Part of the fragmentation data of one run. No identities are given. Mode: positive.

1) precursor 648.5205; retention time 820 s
strong (>30%): 287.1428 327.1822 487.3210 631.3102
medium (5-30%): 201.0825 203.1120 269.1615

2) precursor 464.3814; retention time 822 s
strong (>30%): 120.9677 126.9575 149.0409 163.0445 245.1985 263.1297 264.1545 319.1951 320.2012
medium (5-30%): 108.9843 118.9802 122.9879 128.0508 132.9984 134.9919 137.0751 147.0102 161.0311 164.1451 170.9952 175.0474 177.0727 189.0518 201.0565 246.1479 389.3223 390.3118 446.3465

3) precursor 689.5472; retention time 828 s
strong (>30%): 351.2770 353.2693 407.2287 409.2956
medium (5-30%): 184.0500 331.3778 337.3639 339.0563 359.3704 383.2607 431.2650 434.1265 607.4142 629.5265 631.4790 672.3706
weak (<5%): 327.2266 432.4048 436.3058 615.7598

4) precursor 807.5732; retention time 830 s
strong (>30%): 183.9203
medium (5-30%): 184.9839 747.2941 748.3477

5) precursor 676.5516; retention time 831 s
strong (>30%): 287.2563 355.1823 515.3612 659.3244
medium (5-30%): 203.1723 269.1302 283.2949 327.3086 328.2880 487.4150 514.4361 535.5558 641.5629 658.4104
weak (<5%): 315.3039

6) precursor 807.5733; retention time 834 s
strong (>30%): 183.9940
medium (5-30%): 184.9469 747.3604 748.3760

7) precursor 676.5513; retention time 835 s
strong (>30%): 287.1689 355.2037 515.3085 659.3181
medium (5-30%): 200.9877 203.2396 229.0447 269.1742 283.3196 315.2690 327.1739 487.3753 514.4984 535.4721
weak (<5%): 364.2227 658.4133

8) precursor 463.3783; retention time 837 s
strong (>30%): 126.9378 245.1387 263.1264 319.1781
medium (5-30%): 106.9809 108.9795 119.0740 120.9901 123.0073 130.9536 132.9877 135.0122 137.0323 144.9802 146.9625 149.0287 161.0369 163.0406 175.0665 177.0266 185.0450 189.0763 191.0600 201.0519 203.0827 249.0649 301.1973 389.3003

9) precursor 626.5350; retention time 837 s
strong (>30%): 327.1744 464.3743 465.3485
medium (5-30%): 328.1573 329.1697 339.2622 463.3675 609.3472

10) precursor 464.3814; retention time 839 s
strong (>30%): 120.9660 126.9544 134.9888 149.0275 161.0610 163.0424 175.0690 201.0682 245.1571 246.1687 263.1483 264.1625 319.1968 320.2502
medium (5-30%): 108.9873 118.9596 122.9604 127.9828 132.9985 136.0269 147.0111 150.0293 170.9914 176.0715 177.0794 189.0876 389.3536 390.3040

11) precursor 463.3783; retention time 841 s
strong (>30%): 126.9375 245.1572 263.1483 319.2115
medium (5-30%): 106.9725 108.9667 118.9757 120.9872 123.0088 130.9856 133.0390 135.0100 136.9952 144.9738 146.9878 148.9934 161.0542 163.0237 175.0631 177.1685 185.0323 189.0302 201.0289 203.1639 235.0781 249.1181 301.1421 389.2872

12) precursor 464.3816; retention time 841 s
strong (>30%): 120.9924 126.9735 134.9897 148.9986 161.0539 163.0287 175.0610 245.1095 263.1447 264.1407 319.2331 320.2240
medium (5-30%): 109.0002 118.9988 122.0020 123.0794 127.9650 132.9650 147.0284 164.0211 171.0607 176.0351 177.0922 189.0384 201.0534 246.1104 302.1927 390.3018

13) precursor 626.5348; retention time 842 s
strong (>30%): 327.1862 464.3537 465.3458
medium (5-30%): 328.2044 329.2407 339.2345 463.3284 609.4030
weak (<5%): 608.3224

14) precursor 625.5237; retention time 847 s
strong (>30%): 327.2051 463.3262 464.3493
medium (5-30%): 263.1598 328.1949 608.4173

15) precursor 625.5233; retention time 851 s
strong (>30%): 327.1709 463.3785 464.3436
medium (5-30%): 263.1485 328.2003
weak (<5%): 607.2969 608.3375

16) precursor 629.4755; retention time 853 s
strong (>30%): 341.2791 342.2651 485.2892
medium (5-30%): 327.1804 349.1456 463.3550 466.3458 467.3531

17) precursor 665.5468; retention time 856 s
strong (>30%): 609.2413
medium (5-30%): 327.1560 383.2676 409.3436 552.2209 553.2689 608.2391 647.5729
weak (<5%): 337.2920 648.3493

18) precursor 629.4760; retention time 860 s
strong (>30%): 341.2851 342.2635 485.2968
medium (5-30%): 327.2297 349.1394 463.3404 466.3783 467.3282
weak (<5%): 343.2584

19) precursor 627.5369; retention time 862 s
strong (>30%): 341.2257 465.3483 466.3267
medium (5-30%): 327.2159 328.1937 464.3810 609.3480
weak (<5%): 269.1633

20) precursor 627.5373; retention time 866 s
strong (>30%): 341.2482 465.3382 466.3344
medium (5-30%): 269.1405 327.1730 328.1919 609.3265
weak (<5%): 610.3571

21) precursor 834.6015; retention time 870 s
strong (>30%): 649.3631 736.5853 747.4921 774.5254 775.3935
medium (5-30%): 208.0710 286.1683 312.1324 447.4197 506.7227 524.4493 550.4725 624.8691 651.6883 654.5903 672.9507 693.4502 749.6749 788.6023 801.7126 815.3224 817.6915

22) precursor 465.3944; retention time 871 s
strong (>30%): 126.9536 265.1881
medium (5-30%): 108.9620 120.9600 122.9689 135.0036 149.0369 151.0179 163.0398 165.0360 177.0700 201.0566 246.2148 247.1565 263.1531 264.1470 319.2312 320.2218 321.2424 391.3900
weak (<5%): 136.9663

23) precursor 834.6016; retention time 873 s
strong (>30%): 649.5540 747.5917 774.4381 775.4404
medium (5-30%): 208.1253 233.9531 341.1782 428.7726 478.2673 506.4382 507.4978 524.3317 550.3831 568.3240 575.4461 590.9564 627.2982 650.5955 651.2596 653.9045 693.7280 695.5377 706.6849 716.6600 736.5435 773.9049
weak (<5%): 503.2208

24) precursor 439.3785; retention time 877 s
strong (>30%): 108.9606 126.9506 239.0444
medium (5-30%): 110.9762 122.9762 124.9689 137.0072 150.9838 165.0227 221.1350 238.1841 383.1550

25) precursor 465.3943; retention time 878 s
strong (>30%): 126.9456 265.2031
medium (5-30%): 108.9725 120.9948 123.0235 135.0043 149.0064 163.0300 201.1700 247.1701 264.2189 320.1924 321.2188 391.3966
weak (<5%): 137.0217 151.0978 152.9857 165.0201 177.1433 263.0909

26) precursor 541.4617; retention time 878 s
strong (>30%): 215.0813 267.2805 285.0929
medium (5-30%): 145.1384 157.0816 159.1044 171.1120 173.1112 175.1148 185.1711 191.0421 197.0513 201.1721 211.0487 213.1076 225.1941 243.2290 303.3054 523.4012
weak (<5%): 183.1492 187.1351 239.2876

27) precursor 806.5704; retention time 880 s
strong (>30%): 183.9701 747.3682
medium (5-30%): 623.5146

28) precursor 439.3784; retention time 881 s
strong (>30%): 108.9815 126.9482 239.0678
medium (5-30%): 111.0027 122.9979 136.9982 150.9706 165.0267 221.0982 238.2831
weak (<5%): 124.9606

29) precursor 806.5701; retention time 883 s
strong (>30%): 183.9645 747.4005
medium (5-30%): 623.4849 746.8802
weak (<5%): 550.6885

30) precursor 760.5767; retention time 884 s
strong (>30%): 183.9680
medium (5-30%): 184.9783 185.9821

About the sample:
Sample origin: Mus musculus
MS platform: LTQ-FT Thermo Scientific
Study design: Lipid droplets were isolated from hepatocytes of mice that were fed normal chow, fasted, or fed a high-fat diet. Lipidomic profiles of triacylglycerols and phospholipids were compared to see how nutritional stress changes the lipid droplet lipidome.
Method: phospholipid positive mode LC-MS, FT-ICR
Genotype: wild type
Material: hepatocyte lipid droplets
Treatment: fed normal chow diet
Dataset: MetaboLights MTBLS26 - GNPS Lipidomic analysis of lipid droplets from murine hepatocytes reveals distinct signatures for nutritional stress.
Repository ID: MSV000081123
